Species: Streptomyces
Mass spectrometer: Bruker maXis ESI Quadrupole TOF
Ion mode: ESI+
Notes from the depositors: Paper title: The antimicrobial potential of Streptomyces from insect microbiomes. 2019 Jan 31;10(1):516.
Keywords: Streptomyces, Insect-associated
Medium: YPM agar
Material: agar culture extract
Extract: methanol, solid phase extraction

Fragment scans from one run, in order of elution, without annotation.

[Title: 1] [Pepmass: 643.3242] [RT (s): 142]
Peak m/z,RelativeIntensity %
425.198,8
426.182,4
443.209,9
508.271,7
525.210,11
525.295,9
526.300,4
543.308,53
544.310,6
625.310,11
626.305,6
643.323,100

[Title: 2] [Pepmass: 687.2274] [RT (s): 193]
Peak m/z,RelativeIntensity %
652.204,5
669.210,6
671.216,5
687.227,100

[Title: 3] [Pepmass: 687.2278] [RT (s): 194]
Peak m/z,RelativeIntensity %
669.217,11
670.212,4
671.215,4
687.227,100

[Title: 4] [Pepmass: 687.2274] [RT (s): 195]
Peak m/z,RelativeIntensity %
669.217,4
687.226,100

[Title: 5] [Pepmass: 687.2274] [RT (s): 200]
Peak m/z,RelativeIntensity %
669.218,6
670.220,4
687.227,100

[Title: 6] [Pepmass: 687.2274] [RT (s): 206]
Peak m/z,RelativeIntensity %
669.216,5
670.218,6
687.227,100

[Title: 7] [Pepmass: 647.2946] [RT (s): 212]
Peak m/z,RelativeIntensity %
647.294,100

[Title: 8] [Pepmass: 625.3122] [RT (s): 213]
Peak m/z,RelativeIntensity %
491.245,4
492.242,5
508.271,12
581.317,4
607.301,13
622.027,18
625.311,100

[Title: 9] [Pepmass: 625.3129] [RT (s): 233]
Peak m/z,RelativeIntensity %
481.225,4
508.270,6
562.281,3
579.302,3
607.300,9
622.026,7
623.029,3
625.311,100

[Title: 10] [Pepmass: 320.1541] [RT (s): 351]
Peak m/z,RelativeIntensity %
163.089,8
166.054,5
166.090,5
168.072,6
170.090,6
183.113,7
193.066,29
195.080,14
201.124,7
211.077,7
220.096,15
221.059,21
222.044,8
223.073,6
239.070,100
240.074,16
253.088,7
257.081,30
302.236,6
320.153,8

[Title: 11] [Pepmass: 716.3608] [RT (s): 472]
Peak m/z,RelativeIntensity %
269.100,4
339.143,9
470.248,5
512.262,11
540.252,4
550.274,5
568.287,7
698.352,7
714.348,7
716.361,100

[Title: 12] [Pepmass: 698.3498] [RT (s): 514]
Peak m/z,RelativeIntensity %
321.132,7
400.208,7
401.209,5
486.248,8
487.248,5
528.257,16
529.256,8
556.254,8
557.255,7
566.268,6
583.269,5
584.279,8
680.339,15
681.346,8
698.349,100

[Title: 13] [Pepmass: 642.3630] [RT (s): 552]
Peak m/z,RelativeIntensity %
145.067,23
145.103,29
147.047,42
147.119,27
149.098,34
157.103,19
159.118,20
161.097,20
163.077,21
165.056,32
168.103,100
173.061,24
181.102,18
191.072,20
205.124,19
229.123,30
246.149,18
265.159,26
275.143,31
293.153,44
311.164,46
328.191,22

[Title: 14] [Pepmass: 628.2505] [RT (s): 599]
Peak m/z,RelativeIntensity %
554.245,5
560.261,100
561.266,23
562.262,12
577.232,3

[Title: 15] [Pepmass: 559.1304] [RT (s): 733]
Peak m/z,RelativeIntensity %
207.034,10
216.942,8
223.066,9
224.067,6
266.999,8
268.001,4
268.996,7
281.051,6
282.052,5
355.070,7
356.070,8
357.067,4
358.067,4
359.065,3
559.130,100

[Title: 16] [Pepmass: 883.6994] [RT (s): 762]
Peak m/z,RelativeIntensity %
158.966,4
881.702,27
883.700,100

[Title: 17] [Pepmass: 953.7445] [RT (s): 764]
Peak m/z,RelativeIntensity %
200.954,5
226.951,8
297.295,8
953.745,100

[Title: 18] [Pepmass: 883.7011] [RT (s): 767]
Peak m/z,RelativeIntensity %
200.951,4
226.952,4
881.703,25
883.700,100

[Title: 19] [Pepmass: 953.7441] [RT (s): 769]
Peak m/z,RelativeIntensity %
158.964,5
193.054,5
226.952,5
297.298,5
311.316,4
315.308,4
411.185,6
432.287,4
529.425,3
953.743,100

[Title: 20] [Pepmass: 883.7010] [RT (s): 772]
Peak m/z,RelativeIntensity %
200.953,3
301.209,2
411.188,3
881.704,22
883.700,100

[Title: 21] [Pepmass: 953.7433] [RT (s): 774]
Peak m/z,RelativeIntensity %
193.053,3
200.954,6
297.299,3
311.312,3
315.305,2
329.323,3
445.335,3
529.429,4
530.428,4
548.440,3
953.745,100

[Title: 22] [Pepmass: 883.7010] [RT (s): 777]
Peak m/z,RelativeIntensity %
200.953,2
226.951,3
881.704,33
883.701,100

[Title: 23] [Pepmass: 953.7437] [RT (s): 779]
Peak m/z,RelativeIntensity %
179.002,2
200.955,4
277.146,2
297.296,3
298.299,2
311.314,4
431.282,2
445.333,2
529.430,2
530.427,2
531.428,2
698.621,2
949.818,2
951.842,2
953.744,100

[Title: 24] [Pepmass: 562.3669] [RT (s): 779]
Peak m/z,RelativeIntensity %
200.953,2
216.945,3
226.953,4
496.329,2
551.348,2
562.367,100

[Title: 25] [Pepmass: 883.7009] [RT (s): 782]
Peak m/z,RelativeIntensity %
158.965,2
200.952,2
226.953,4
413.268,2
881.617,11
881.704,41
883.700,100

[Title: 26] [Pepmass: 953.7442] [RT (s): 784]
Peak m/z,RelativeIntensity %
158.965,4
193.055,3
200.953,3
226.952,4
227.222,2
297.300,3
311.311,2
329.320,2
381.390,2
413.265,2
529.427,3
953.743,100

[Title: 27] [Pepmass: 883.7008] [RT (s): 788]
Peak m/z,RelativeIntensity %
158.966,2
200.952,2
336.929,2
478.879,2
771.664,2
783.686,3
881.706,35
883.700,100

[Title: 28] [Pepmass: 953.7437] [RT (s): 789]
Peak m/z,RelativeIntensity %
158.967,1
179.003,2
193.054,2
226.953,2
277.147,1
297.298,4
298.301,2
311.313,3
381.391,1
445.331,1
530.431,2
697.615,1
698.620,1
953.743,100

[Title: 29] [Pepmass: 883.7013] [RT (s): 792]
Peak m/z,RelativeIntensity %
158.966,3
200.951,2
226.952,2
267.111,2
336.926,2
783.692,3
881.705,31
883.701,100

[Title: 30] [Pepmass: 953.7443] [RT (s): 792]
Peak m/z,RelativeIntensity %
179.002,2
226.951,1
297.298,4
298.299,2
311.314,3
445.331,1
530.430,1
546.862,2
951.574,1
953.743,100

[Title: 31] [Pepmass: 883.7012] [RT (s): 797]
Peak m/z,RelativeIntensity %
183.013,2
200.953,2
226.952,2
277.148,2
310.926,1
439.218,1
549.195,1
772.672,2
783.693,2
881.704,32
883.701,100

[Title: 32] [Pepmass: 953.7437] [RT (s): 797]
Peak m/z,RelativeIntensity %
158.968,2
179.001,1
193.052,1
226.952,2
267.034,2
277.146,1
297.297,3
298.299,2
311.312,1
439.220,1
445.336,2
481.201,1
529.427,3
530.429,1
549.193,2
953.743,100

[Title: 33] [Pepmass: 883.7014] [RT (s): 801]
Peak m/z,RelativeIntensity %
158.968,2
174.954,2
200.954,2
226.953,2
336.927,2
439.215,3
478.878,2
529.426,2
783.693,2
881.704,35
882.016,2
883.701,100

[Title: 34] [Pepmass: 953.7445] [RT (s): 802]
Peak m/z,RelativeIntensity %
193.017,1
226.953,2
297.296,2
311.310,1
312.319,1
315.305,2
329.321,1
445.335,1
478.876,1
529.428,2
949.821,1
953.745,100

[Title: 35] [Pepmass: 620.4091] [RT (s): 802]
Peak m/z,RelativeIntensity %
188.105,1
200.955,2
216.942,3
226.953,1
284.929,1
352.916,3
378.913,1
420.900,2
554.368,2
554.870,1
609.385,1
609.887,1
620.408,100

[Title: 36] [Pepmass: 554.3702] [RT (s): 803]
Peak m/z,RelativeIntensity %
174.955,1
216.942,3
284.927,1
310.929,1
336.926,1
352.917,2
420.901,1
546.867,1
550.625,1
554.370,100

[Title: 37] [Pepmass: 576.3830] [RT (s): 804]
Peak m/z,RelativeIntensity %
158.965,1
166.092,1
188.104,2
200.953,2
226.955,1
310.926,1
368.907,1
441.123,2
510.344,2
510.843,1
565.361,1
576.382,100

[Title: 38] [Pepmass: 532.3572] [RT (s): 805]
Peak m/z,RelativeIntensity %
166.090,1
190.942,1
200.954,1
216.940,1
326.916,1
329.243,1
352.916,1
399.141,1
465.218,1
467.100,1
532.357,100

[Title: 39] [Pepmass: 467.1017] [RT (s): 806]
Peak m/z,RelativeIntensity %
190.943,13
329.242,8
341.014,8
342.018,23
343.017,11
344.016,5
467.102,100

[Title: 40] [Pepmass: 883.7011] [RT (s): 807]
Peak m/z,RelativeIntensity %
200.954,2
226.953,2
336.929,1
783.685,2
821.592,3
881.704,38
881.803,2
883.700,100

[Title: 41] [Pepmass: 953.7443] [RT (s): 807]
Peak m/z,RelativeIntensity %
158.966,1
193.053,1
200.955,2
226.952,2
277.148,1
297.297,3
298.303,1
311.314,2
381.392,1
431.284,1
699.609,1
949.814,1
953.745,100

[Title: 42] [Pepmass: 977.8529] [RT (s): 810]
Peak m/z,RelativeIntensity %
158.967,2
200.953,4
226.954,5
937.859,4
938.861,3
940.867,2
973.718,2
977.853,100

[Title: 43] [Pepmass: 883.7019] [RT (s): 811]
Peak m/z,RelativeIntensity %
200.956,2
226.953,3
478.876,2
771.672,2
772.669,1
783.689,2
881.704,33
883.700,100

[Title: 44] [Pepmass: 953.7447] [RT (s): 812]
Peak m/z,RelativeIntensity %
179.002,1
200.953,3
226.952,1
297.298,3
298.298,2
311.312,2
312.316,1
446.336,1
529.428,2
530.428,2
546.866,1
949.822,1
950.825,1
951.724,1
953.743,100

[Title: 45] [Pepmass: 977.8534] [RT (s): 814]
Peak m/z,RelativeIntensity %
158.964,2
179.001,2
200.953,3
226.952,2
937.861,3
938.862,9
939.860,2
973.721,2
977.852,100

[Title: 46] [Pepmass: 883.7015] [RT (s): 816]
Peak m/z,RelativeIntensity %
158.967,1
200.954,3
226.954,2
530.431,1
771.670,2
783.687,1
881.705,28
883.700,100

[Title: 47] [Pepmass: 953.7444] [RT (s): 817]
Peak m/z,RelativeIntensity %
158.966,1
179.002,1
200.955,2
226.952,2
237.080,2
263.094,2
277.150,1
297.298,2
298.299,1
311.312,2
432.284,1
445.331,2
529.427,2
530.425,1
698.617,1
699.609,1
950.831,1
951.741,1
953.744,100

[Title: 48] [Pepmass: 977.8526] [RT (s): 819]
Peak m/z,RelativeIntensity %
179.002,2
200.952,4
226.955,3
937.856,4
938.862,3
939.863,3
977.853,100

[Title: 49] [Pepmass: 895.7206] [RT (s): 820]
Peak m/z,RelativeIntensity %
200.952,5
226.952,7
783.689,16
784.693,10
785.695,7
786.700,6
895.719,100

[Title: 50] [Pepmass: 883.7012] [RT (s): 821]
Peak m/z,RelativeIntensity %
200.953,2
226.952,1
519.387,1
771.676,1
773.673,1
783.697,2
881.703,32
883.700,100

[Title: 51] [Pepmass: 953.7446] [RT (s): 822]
Peak m/z,RelativeIntensity %
158.966,1
193.055,1
200.953,2
226.953,2
237.079,2
277.148,1
297.297,2
299.291,1
311.313,2
315.308,1
316.311,1
381.387,1
445.329,1
529.429,2
530.432,1
698.621,2
953.744,100

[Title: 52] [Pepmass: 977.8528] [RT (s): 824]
Peak m/z,RelativeIntensity %
158.968,2
179.001,2
200.953,2
226.951,6
937.856,3
938.860,5
939.864,4
977.852,100

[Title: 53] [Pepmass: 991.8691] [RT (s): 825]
Peak m/z,RelativeIntensity %
147.066,5
200.952,9
207.032,9
221.085,28
226.953,7
239.096,4
281.052,6
295.104,11
299.059,4
369.120,8
991.866,100

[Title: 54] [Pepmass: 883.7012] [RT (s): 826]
Peak m/z,RelativeIntensity %
158.967,2
200.953,2
783.689,2
881.704,40
883.700,100

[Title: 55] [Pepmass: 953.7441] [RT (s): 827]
Peak m/z,RelativeIntensity %
158.966,1
171.158,1
179.003,1
193.019,2
193.052,2
200.953,2
226.952,2
237.079,1
263.097,1
297.296,3
298.300,1
381.390,1
431.284,1
445.335,1
447.330,1
529.434,1
530.433,2
531.432,1
697.607,1
698.615,1
951.820,1
953.744,100

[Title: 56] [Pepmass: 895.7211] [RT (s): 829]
Peak m/z,RelativeIntensity %
158.966,6
200.952,9
352.915,5
420.904,6
783.685,15
784.688,12
785.688,10
895.719,100

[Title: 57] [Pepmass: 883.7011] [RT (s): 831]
Peak m/z,RelativeIntensity %
158.966,1
226.953,1
267.105,1
436.894,1
530.435,1
783.689,2
881.705,34
883.701,100

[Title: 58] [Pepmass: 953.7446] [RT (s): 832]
Peak m/z,RelativeIntensity %
158.966,1
181.000,1
193.053,1
226.953,2
237.079,1
277.145,1
297.297,2
298.299,1
311.314,1
315.307,1
351.133,1
371.314,1
381.390,1
431.284,1
445.335,2
446.338,1
507.294,1
529.432,3
530.426,1
698.617,2
950.732,1
953.744,100

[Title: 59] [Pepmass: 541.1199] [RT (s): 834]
Peak m/z,RelativeIntensity %
147.068,5
148.069,3
149.065,2
200.953,2
207.032,2
221.085,3
222.086,2
281.051,17
282.052,12
283.050,10
284.050,2
300.062,2
301.060,2
326.966,3
327.966,3
328.963,3
341.018,2
342.019,2
343.015,2
416.035,2
417.033,2
541.120,100

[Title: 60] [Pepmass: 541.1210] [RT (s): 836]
Peak m/z,RelativeIntensity %
147.068,7
148.068,2
200.953,2
207.033,2
208.033,2
221.085,3
281.052,18
282.052,13
283.049,12
284.050,2
299.061,2
300.063,2
301.060,2
326.965,4
327.967,4
328.964,4
341.017,2
342.017,2
343.017,2
416.036,2
417.034,2
541.120,100
